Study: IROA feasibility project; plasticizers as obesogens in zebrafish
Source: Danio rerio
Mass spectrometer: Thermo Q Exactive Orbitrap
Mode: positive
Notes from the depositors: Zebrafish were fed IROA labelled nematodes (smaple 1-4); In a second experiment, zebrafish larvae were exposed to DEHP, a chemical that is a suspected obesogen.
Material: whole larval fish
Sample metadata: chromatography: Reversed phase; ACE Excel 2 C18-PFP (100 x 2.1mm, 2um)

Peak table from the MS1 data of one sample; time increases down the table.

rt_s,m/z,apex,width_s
53,162.076,9.3e4,2
53,252.175,9.1e4,2
53,266.164,8.2e4,2
53,249.156,8.1e4,2
53,235.092,7.0e4,2
53,285.127,5.2e4,2
53,175.107,4.2e4,3
53,93.074,3.8e4,2
53,263.146,3.6e4,1
54,106.086,1.5e5,2
54,170.032,1.2e5,3
54,269.184,4.7e4,1
54,82.026,1.7e5,24
54,160.133,7.7e4,2
54,271.138,5.8e4,2
54,183.988,9.1e4,330
54,193.989,6.4e4,185
54,116.107,3.8e4,4
54,196.072,3.5e4,6
54,205.081,4.1e4,3
55,76.076,3.7e4,3
55,136.048,1.7e5,4
55,90.092,1.5e5,2
55,353.090,6.9e4,6
55,152.022,3.7e4,2
55,117.085,2.4e5,2
55,191.102,1.0e5,3
55,268.112,6.0e4,2
55,142.962,5.8e4,312
55,272.132,3.9e4,3
56,160.102,6.4e4,3
56,133.072,2.6e5,2
56,171.027,2.0e5,3
56,287.118,1.0e5,2
56,205.118,4.8e4,3
57,127.072,1.5e5,2
58,219.098,5.2e4,3
58,140.043,4.5e4,2
58,138.055,4.0e4,3
58,166.102,5.7e4,3
59,282.117,1.4e5,3
60,90.976,1.0e5,15
60,107.033,3.5e4,13
61,111.039,1.1e5,24
61,144.102,7.8e4,3
61,249.107,3.6e4,3
61,175.107,7.8e4,3
61,126.027,6.6e4,3
62,104.045,4.8e4,19
62,102.518,4.7e4,21
62,172.618,4.6e4,3
62,244.129,3.9e4,4
62,129.102,1.0e5,2
62,147.112,9.2e4,2
62,169.094,8.9e4,3
62,117.102,6.9e4,3
63,125.515,4.8e4,3
63,157.011,4.1e4,3
63,116.510,3.7e4,3
63,148.060,3.7e4,3
64,162.008,1.1e5,25
64,216.072,3.5e4,3
64,185.065,2.0e5,3
64,90.020,6.9e4,26
64,195.621,3.9e4,3
64,201.038,4.1e4,3
64,110.071,3.7e4,3
65,173.164,2.1e5,3
65,160.536,1.6e5,2
65,172.044,4.6e4,2
65,142.525,3.8e4,2
65,151.531,2.6e5,2
65,227.052,2.3e5,2
65,187.060,1.7e5,2
65,163.038,1.0e5,3
65,126.066,6.6e4,2
65,289.022,4.4e4,2
65,80.050,4.2e4,4
66,142.047,7.0e4,3
66,122.586,3.8e4,2
66,123.103,3.7e4,2
67,141.072,3.7e4,29
67,145.594,5.4e4,2
68,255.096,8.2e4,2
68,434.118,3.7e4,2
68,79.520,9.6e4,38
68,74.096,2.0e5,3
68,90.503,4.6e4,13
69,179.017,3.0e5,2
69,97.512,2.5e5,2
69,92.522,1.8e5,267
69,162.973,1.5e5,2
69,139.054,1.5e5,3
69,124.079,1.3e5,3
69,116.005,6.9e4,2
69,97.534,5.0e4,29
69,100.015,4.5e4,2
69,102.003,4.0e4,2
69,116.977,3.5e4,3
69,80.021,1.3e5,3
69,176.128,9.0e4,2
69,130.589,5.5e4,2
69,178.945,5.0e4,2
69,180.983,4.9e4,2
69,138.058,4.4e4,4
69,106.517,4.1e4,3
69,129.102,2.3e5,2
70,123.103,5.9e4,2
70,90.548,4.7e4,15
70,203.150,4.6e4,3
70,121.096,9.9e4,2
70,268.112,5.2e4,2
70,102.535,4.4e4,30
70,94.515,8.5e4,3
71,187.107,1.8e5,3
71,205.118,1.5e5,3
71,159.112,1.4e5,3
71,106.023,1.3e5,3
71,244.129,1.1e5,4
71,172.116,1.0e5,2
71,236.110,5.2e4,4
71,134.081,4.8e4,2
71,156.063,4.3e4,3
71,201.620,6.0e4,2
71,115.530,5.7e4,3
71,190.963,5.2e4,3
71,130.526,4.0e4,3
71,119.018,9.7e4,3
71,203.114,5.0e4,3
71,185.984,3.7e4,3
72,188.022,1.6e5,3
72,170.012,1.5e5,3
72,152.002,8.1e4,3
72,165.007,5.3e4,3
72,193.001,2.2e5,3
72,135.003,7.6e4,3
72,146.997,7.1e4,3
72,128.986,6.6e4,3
72,110.975,5.7e4,3
72,128.023,5.4e4,2
72,216.018,4.3e4,3
72,112.526,4.6e4,3
74,146.117,1.1e5,3
75,189.123,3.7e4,2
75,82.537,1.9e5,27
75,190.993,3.6e4,60
75,268.112,3.7e4,2
76,90.976,9.7e4,5
76,161.003,3.7e4,72
76,159.112,1.4e5,3
76,244.129,1.2e5,3
76,236.110,5.5e4,3
76,164.994,5.0e4,68
77,98.512,1.8e5,13
77,180.990,9.9e4,327
79,233.124,4.7e4,3
79,162.076,4.9e4,3
79,102.535,4.7e4,37
80,211.002,5.7e4,66
80,100.529,4.8e4,25
81,120.077,5.7e4,83
83,152.947,4.3e4,63
84,108.536,4.3e4,37
84,198.037,5.2e4,3
84,82.537,1.3e5,8
84,158.045,6.3e4,3
85,176.055,3.0e5,3
85,137.023,7.2e4,3
86,136.062,1.2e5,4
86,124.097,6.2e4,3
86,107.070,5.9e4,3
86,90.548,3.7e4,15
87,291.117,5.9e4,4
87,197.114,5.1e4,4
87,325.088,2.5e5,3
87,153.053,1.8e5,3
87,198.062,5.2e4,3
87,101.034,3.8e4,52
87,236.008,3.7e4,3
88,190.013,2.8e5,5
88,150.078,5.0e4,3
89,130.602,6.3e4,4
89,173.092,4.1e4,4
93,82.537,1.1e5,2
93,130.097,5.8e4,4
94,244.092,2.0e5,3
94,123.055,2.3e5,3
94,112.050,1.5e5,3
94,88.076,1.0e5,5
94,124.063,4.5e4,3
95,169.061,5.2e4,3
95,82.537,1.1e5,2
95,146.092,5.4e4,3
98,257.096,4.8e4,4
98,129.055,6.3e4,3
98,115.039,1.5e5,3
99,113.060,1.7e5,5
99,90.549,3.5e4,19
100,82.537,9.9e4,8
100,125.032,1.7e5,3
100,103.050,1.3e5,5
101,79.021,5.0e4,20
101,109.526,4.1e4,2
102,90.976,9.2e4,39
103,89.071,7.7e4,3
103,349.053,4.6e4,4
103,126.027,4.0e4,19
103,190.143,3.8e4,3
104,124.526,4.5e4,3
105,155.031,5.7e4,4
105,115.520,4.6e4,3
105,189.123,3.7e4,3
105,152.031,9.0e4,3
105,134.534,8.3e4,3
106,88.076,1.0e5,20
106,331.160,4.6e4,4
107,79.022,4.2e4,2
109,121.072,1.4e5,254
109,119.090,1.1e5,6
109,176.998,6.8e4,5
109,193.623,4.2e4,8
110,361.182,9.1e4,2
110,278.027,7.5e4,4
110,326.995,3.7e4,5
110,293.999,3.0e5,4
110,419.083,1.9e5,2
110,435.047,1.6e5,3
110,215.078,1.3e5,3
110,255.011,1.2e5,4
110,72.007,9.0e4,3
110,146.020,7.6e4,4
110,128.009,7.3e4,4
110,217.526,6.4e4,3
110,269.017,4.8e4,3
110,633.093,4.0e4,3
110,190.499,4.0e4,5
110,297.003,3.8e4,4
110,317.051,2.3e5,2
110,237.010,1.6e5,3
110,133.032,1.5e5,4
110,244.112,1.2e5,2
110,137.015,8.9e4,4
110,126.514,8.9e4,4
110,226.014,8.7e4,3
110,194.523,8.2e4,3
110,151.042,8.0e4,3
110,237.000,6.5e4,4
110,158.031,6.1e4,3
110,232.076,5.8e4,3
110,136.039,5.7e4,4
110,451.021,4.8e4,3
110,297.032,4.2e4,4
110,116.024,2.6e5,3
110,157.026,5.8e4,4
110,180.040,5.3e4,4
110,116.013,4.6e4,4
110,210.039,4.2e4,3
110,171.007,3.6e4,4
111,149.024,1.0e5,6
111,140.534,6.9e4,3
111,247.998,6.5e4,4
111,297.971,4.9e4,4
111,174.027,3.8e4,4
111,243.018,9.6e4,4
111,156.509,4.1e4,4
111,154.050,3.5e4,4
111,244.128,1.6e5,6
111,236.110,7.6e4,6
111,128.107,5.6e4,4
112,168.065,5.4e4,3
116,175.107,1.0e5,3
116,273.653,3.8e4,4
117,97.534,3.7e4,45
117,139.050,2.9e5,3
118,295.066,1.9e5,3
118,138.043,5.8e4,4
118,182.104,1.2e5,4
119,175.002,1.9e5,5
119,183.051,4.0e4,3
119,90.504,3.7e4,55
121,202.629,4.0e4,4
121,88.076,9.9e4,45
122,102.535,3.6e4,14
124,117.055,6.9e4,4
129,90.020,7.5e4,260
129,101.034,3.6e4,29
130,236.110,4.1e4,4
130,244.129,8.2e4,5
131,112.050,2.3e5,4
131,228.097,6.9e4,4
131,250.080,9.2e4,4
131,266.053,3.9e4,4
133,179.004,6.1e4,4
133,154.083,3.9e4,3
133,232.128,1.7e5,4
133,110.519,1.5e5,3
133,224.110,9.0e4,4
133,123.047,6.9e4,3
134,122.027,1.5e5,3
134,145.029,1.4e5,3
134,101.023,1.0e5,4
134,131.032,1.4e5,3
134,299.119,4.9e4,4
134,117.518,4.8e4,3
134,104.034,4.6e4,7
134,202.020,3.8e4,4
145,107.033,3.6e4,32
145,90.976,9.4e4,24
147,129.020,5.7e4,269
148,138.986,9.5e4,311
148,79.520,8.8e4,71
149,102.535,3.7e4,17
149,139.964,1.4e5,314
149,164.147,8.0e4,4
149,90.503,3.9e4,10
150,140.152,1.5e5,4
150,95.153,1.0e5,3
151,81.014,6.0e4,144
151,110.009,1.8e5,305
151,169.976,6.9e4,309
151,101.034,3.8e4,118
152,160.104,2.2e5,4
152,154.083,7.1e4,3
152,125.071,4.1e4,6
152,222.075,4.0e4,4
152,119.045,3.9e4,5
152,133.099,3.9e4,4
152,139.119,1.2e5,4
152,90.110,5.5e4,4
152,136.115,4.7e4,4
152,140.126,1.5e5,4
153,143.958,9.0e4,318
153,79.520,9.3e4,112
153,154.967,4.7e4,346
153,90.550,3.6e4,3
154,90.548,3.9e4,24
154,166.073,3.5e4,4
155,127.989,5.4e4,322
164,175.107,4.3e4,4
164,226.974,3.6e4,312
164,142.123,1.1e5,6
164,267.058,3.6e4,4
164,113.034,2.1e5,4
164,245.076,6.8e4,4
165,171.534,5.7e4,4
167,90.976,8.9e4,5
169,106.539,3.7e4,21
170,97.534,3.8e4,14
170,88.076,9.7e4,16
173,121.040,2.1e5,4
173,161.032,3.9e4,4
174,141.978,1.2e5,306
174,127.072,4.3e4,4
174,148.039,4.8e4,306
178,107.033,3.9e4,50
180,88.076,9.6e4,8
185,182.067,7.4e4,5
185,102.535,3.6e4,26
188,113.060,7.0e4,8
189,239.101,8.5e4,5
189,153.052,8.0e4,7
189,238.092,8.1e4,5
189,240.109,4.4e4,5
189,165.064,3.9e4,5
191,189.521,5.3e4,5
191,322.077,1.4e5,5
192,201.028,4.7e4,5
195,267.062,3.5e4,5
200,172.977,5.1e4,321
203,136.076,2.0e5,5
203,187.098,1.7e5,5
203,272.053,5.9e4,5
203,153.064,4.5e4,5
203,165.054,2.9e5,5
203,210.083,1.7e5,4
203,123.044,7.7e4,8
203,204.063,5.6e4,4
203,125.069,5.2e4,5
203,146.165,3.8e4,256
204,129.064,1.1e5,5
204,90.504,3.5e4,64
206,113.023,6.1e4,5
206,90.976,9.9e4,40
207,88.525,1.1e5,299
209,166.073,4.9e4,4
213,226.057,4.3e4,4
213,148.026,1.3e5,5
214,202.033,7.2e4,5
214,181.060,1.1e5,5
214,159.535,5.8e4,4
214,182.067,5.3e4,5
214,81.014,6.5e4,61
216,169.047,1.6e5,5
216,101.059,1.1e5,5
216,147.065,1.1e5,5
216,131.534,5.2e4,5
216,164.092,4.9e4,5
217,122.528,6.5e4,5
218,130.017,6.9e4,303
218,186.616,5.7e4,7
